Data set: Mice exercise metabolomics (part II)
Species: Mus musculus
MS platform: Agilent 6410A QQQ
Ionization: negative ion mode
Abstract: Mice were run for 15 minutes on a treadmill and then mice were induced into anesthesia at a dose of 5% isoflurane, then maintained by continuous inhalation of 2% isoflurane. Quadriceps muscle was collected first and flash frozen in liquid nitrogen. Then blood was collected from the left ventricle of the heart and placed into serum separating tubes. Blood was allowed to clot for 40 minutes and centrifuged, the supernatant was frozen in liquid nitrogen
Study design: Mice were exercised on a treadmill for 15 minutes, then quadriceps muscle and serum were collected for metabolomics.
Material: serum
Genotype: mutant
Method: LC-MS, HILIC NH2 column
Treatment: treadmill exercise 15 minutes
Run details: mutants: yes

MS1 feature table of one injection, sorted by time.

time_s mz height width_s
226 367.227 1.2e3 7
226 211.074 9.7e2 18
226 177.043 9.1e2 35
226 293.249 8.5e2 10
226 286.268 7.9e2 15
227 959.483 1.8e3 38
228 341.213 2.0e3 15
228 905.520 1.0e3 17
229 891.590 1.3e3 15
229 171.104 1.1e3 8
229 627.501 9.4e2 13
230 131.034 1.0e3 29
230 337.202 8.4e2 5
230 144.067 8.1e2 33
231 193.057 2.0e3 28
231 483.298 1.4e3 13
231 947.522 9.0e2 36
232 143.036 1.5e3 47
232 873.548 1.5e3 17
232 208.074 1.5e3 14
232 293.246 1.1e3 8
232 316.231 9.9e2 6
233 197.807 1.4e3 13
233 241.075 1.3e3 13
233 507.325 1.1e3 6
233 180.060 9.6e2 17
234 113.025 3.3e3 49
234 851.561 8.8e2 19
235 315.215 3.3e3 8
235 831.504 2.9e3 13
235 855.503 2.3e3 10
235 847.537 1.5e3 11
235 822.529 1.1e3 14
235 271.086 9.7e2 9
236 459.297 3.5e3 10
236 375.221 2.5e3 10
236 849.551 1.9e3 12
236 101.025 1.3e3 50
236 361.235 9.9e2 7
236 896.521 8.1e2 17
237 823.533 1.9e3 13
237 161.046 1.7e3 47
237 893.497 1.0e3 12
238 201.023 3.9e3 9
238 821.521 2.3e3 12
238 271.228 2.0e3 7
238 481.316 1.1e3 14
238 195.069 1.1e3 7
239 291.213 1.1e3 9
239 330.984 8.8e2 10
239 271.089 8.0e2 6
240 71.015 1.5e3 50
240 218.038 1.4e3 8
240 197.809 1.4e3 20
241 190.020 1.6e3 8
241 805.488 9.2e2 11
241 901.549 8.6e2 18
242 1038.601 8.5e2 19
242 199.805 8.1e2 23
242 380.976 7.9e2 19
243 388.822 9.5e2 20
243 417.076 8.0e2 10
243 380.978 7.9e2 24
244 275.202 2.2e3 19
245 330.979 1.2e3 14
245 180.991 1.1e3 38
245 265.216 1.0e3 14
245 806.990 8.5e2 47
245 136.892 8.0e2 37
246 369.120 3.9e3 19
246 124.008 8.9e2 22
247 152.044 1.5e3 37
247 444.973 8.7e2 23
248 342.136 1.7e3 9
248 203.998 1.2e3 10
249 297.244 2.8e3 17
252 355.067 1.1e3 60
252 146.002 1.1e3 37
252 180.989 8.3e2 10
253 555.273 3.9e3 18
253 249.186 1.5e3 13
253 239.199 1.2e3 16
253 229.206 9.1e2 17
254 195.139 1.8e3 17
254 193.054 1.8e3 30
254 379.088 1.4e3 9
254 101.027 9.3e2 8
254 705.993 8.1e2 30
255 345.242 1.2e3 25
257 395.291 2.3e3 18
257 898.318 1.4e3 72
257 511.301 1.0e3 22
258 746.512 1.1e3 80
259 114.031 9.6e2 29
260 299.091 3.9e3 20
260 896.321 1.8e3 71
260 510.292 1.5e3 21
260 617.208 7.8e2 11
261 320.230 1.3e3 11
261 167.040 8.4e2 45
